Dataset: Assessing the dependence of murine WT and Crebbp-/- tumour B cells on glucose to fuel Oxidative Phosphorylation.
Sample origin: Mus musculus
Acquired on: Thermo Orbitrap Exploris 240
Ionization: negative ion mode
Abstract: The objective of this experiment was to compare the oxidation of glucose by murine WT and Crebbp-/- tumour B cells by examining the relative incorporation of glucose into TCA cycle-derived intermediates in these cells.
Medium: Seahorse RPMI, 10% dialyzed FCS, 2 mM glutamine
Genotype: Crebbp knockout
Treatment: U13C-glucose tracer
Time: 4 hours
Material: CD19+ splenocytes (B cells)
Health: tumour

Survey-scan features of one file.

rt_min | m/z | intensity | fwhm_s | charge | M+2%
19.87 | 166.054 | 3.4e6 | 10 | - | -
19.87 | 135.093 | 2.0e6 | 8 | - | -
19.87 | 186.104 | 8.2e5 | 10 | - | -
19.91 | 81.046 | 2.3e6 | 8 | - | -
19.95 | 166.054 | 3.5e6 | 5 | - | -
19.95 | 157.123 | 9.4e5 | 10 | - | -
19.95 | 186.104 | 8.9e5 | 5 | - | -
20.06 | 135.093 | 2.2e6 | 11 | - | -
20.06 | 157.123 | 1.0e6 | 7 | - | -
20.10 | 186.104 | 9.2e5 | 9 | - | -
20.14 | 135.093 | 2.3e6 | 5 | - | -
20.14 | 163.062 | 1.3e6 | 25 | - | -
20.14 | 157.123 | 1.1e6 | 7 | - | -
20.19 | 166.054 | 3.8e6 | 10 | - | -
20.24 | 186.104 | 9.9e5 | 8 | - | -
20.27 | 81.046 | 2.6e6 | 4 | - | -
20.29 | 135.093 | 2.4e6 | 5 | - | -
20.30 | 81.046 | 2.6e6 | 6 | - | -
20.30 | 186.104 | 9.6e5 | 4 | - | -
20.33 | 166.054 | 4.0e6 | 6 | - | -
20.33 | 94.981 | 1.9e6 | 16 | - | -
20.33 | 157.123 | 1.2e6 | 9 | - | -
20.35 | 149.108 | 8.6e5 | 72 | - | -
20.37 | 94.981 | 1.8e6 | 7 | - | -
20.37 | 163.062 | 1.3e6 | 9 | - | -
20.40 | 166.054 | 4.0e6 | 5 | - | -
20.44 | 163.062 | 1.3e6 | 9 | - | -
20.46 | 81.046 | 2.7e6 | 22 | - | -
20.46 | 135.093 | 2.4e6 | 6 | - | -
20.46 | 186.104 | 1.0e6 | 10 | - | -
20.48 | 157.123 | 1.1e6 | 6 | - | -
20.56 | 94.981 | 1.8e6 | 9 | - | -
20.57 | 166.054 | 4.2e6 | 14 | - | -
20.57 | 186.104 | 1.1e6 | 8 | - | -
20.59 | 135.093 | 2.4e6 | 12 | - | -
20.62 | 163.062 | 1.3e6 | 9 | - | -
20.67 | 186.104 | 9.8e5 | 4 | - | -
20.71 | 81.046 | 2.6e6 | 6 | - | -
20.73 | 157.123 | 1.1e6 | 7 | - | -
20.76 | 163.062 | 1.3e6 | 7 | - | -
20.78 | 166.054 | 4.2e6 | 4 | - | -
20.78 | 135.093 | 2.3e6 | 4 | - | -
20.84 | 157.123 | 1.1e6 | 15 | - | -
20.86 | 186.104 | 9.5e5 | 7 | - | -
20.87 | 81.046 | 2.6e6 | 10 | - | -
20.87 | 135.093 | 2.3e6 | 7 | - | -
20.92 | 81.046 | 2.5e6 | 7 | - | -
20.93 | 135.093 | 2.3e6 | 8 | - | -
20.93 | 94.981 | 1.8e6 | 28 | - | -
20.95 | 166.054 | 4.3e6 | 14 | - | -
20.95 | 163.062 | 1.4e6 | 15 | - | -
21.01 | 186.104 | 9.4e5 | 8 | - | -
21.06 | 81.046 | 2.5e6 | 7 | - | -
21.06 | 135.093 | 2.2e6 | 8 | - | -
21.08 | 157.123 | 1.0e6 | 10 | - | -
21.12 | 166.054 | 4.4e6 | 8 | - | -
21.22 | 166.054 | 5.0e6 | 8 | - | -
21.22 | 163.062 | 1.4e6 | 7 | - | -
21.22 | 186.104 | 1.0e6 | 7 | - | -
21.33 | 94.981 | 1.6e6 | 10 | - | -
21.33 | 163.062 | 1.4e6 | 9 | - | -
21.33 | 157.123 | 1.0e6 | 9 | - | -
21.33 | 186.104 | 9.4e5 | 9 | - | -
21.41 | 186.104 | 9.3e5 | 9 | - | -
21.44 | 81.046 | 2.4e6 | 7 | - | -
21.44 | 157.123 | 9.8e5 | 5 | - | -
21.47 | 81.046 | 2.4e6 | 6 | - | -
21.49 | 163.062 | 1.4e6 | 9 | - | -
21.49 | 157.123 | 9.6e5 | 25 | - | -
21.50 | 166.054 | 4.6e6 | 14 | - | -
21.52 | 94.981 | 1.5e6 | 10 | - | -
21.61 | 163.062 | 1.3e6 | 6 | - | -
21.66 | 166.054 | 4.6e6 | 4 | - | -
21.75 | 166.054 | 4.6e6 | 6 | - | -
21.75 | 94.981 | 1.5e6 | 9 | - | -
21.82 | 135.093 | 1.9e6 | 4 | - | -
21.85 | 163.062 | 1.4e6 | 22 | - | -
21.88 | 135.093 | 1.9e6 | 9 | - | -
21.93 | 81.046 | 2.3e6 | 9 | - | -
21.93 | 157.123 | 9.3e5 | 8 | - | -
21.94 | 166.054 | 4.8e6 | 13 | - | -
22.05 | 135.093 | 1.9e6 | 7 | - | -
22.07 | 163.062 | 1.4e6 | 7 | - | -
22.12 | 166.054 | 4.8e6 | 9 | - | -
22.15 | 135.093 | 1.9e6 | 10 | - | -
22.15 | 163.062 | 1.4e6 | 5 | - | -
22.21 | 186.104 | 9.0e5 | 16 | - | -
22.26 | 163.062 | 1.4e6 | 6 | - | -
22.28 | 166.054 | 4.9e6 | 9 | - | -
22.31 | 135.093 | 1.9e6 | 14 | - | -
22.32 | 81.046 | 2.1e6 | 5 | - | -
22.35 | 163.062 | 1.4e6 | 9 | - | -
22.35 | 157.123 | 9.2e5 | 11 | - | -
22.43 | 186.104 | 8.8e5 | 15 | - | -
22.47 | 157.123 | 8.8e5 | 6 | - | -
22.48 | 166.054 | 5.1e6 | 13 | - | -
22.56 | 166.054 | 5.0e6 | 5 | - | -
22.56 | 135.093 | 1.8e6 | 4 | - | -
22.58 | 157.123 | 9.4e5 | 12 | - | -
22.59 | 186.104 | 8.9e5 | 10 | - | -
22.61 | 81.046 | 2.1e6 | 9 | - | -
22.61 | 163.062 | 1.4e6 | 7 | - | -
22.65 | 166.054 | 5.2e6 | 9 | - | -
22.65 | 135.093 | 1.8e6 | 8 | - | -
22.65 | 94.981 | 1.2e6 | 15 | - | -
22.70 | 81.046 | 2.1e6 | 7 | - | -
22.81 | 166.054 | 5.1e6 | 6 | - | -
22.84 | 186.104 | 8.7e5 | 13 | - | -
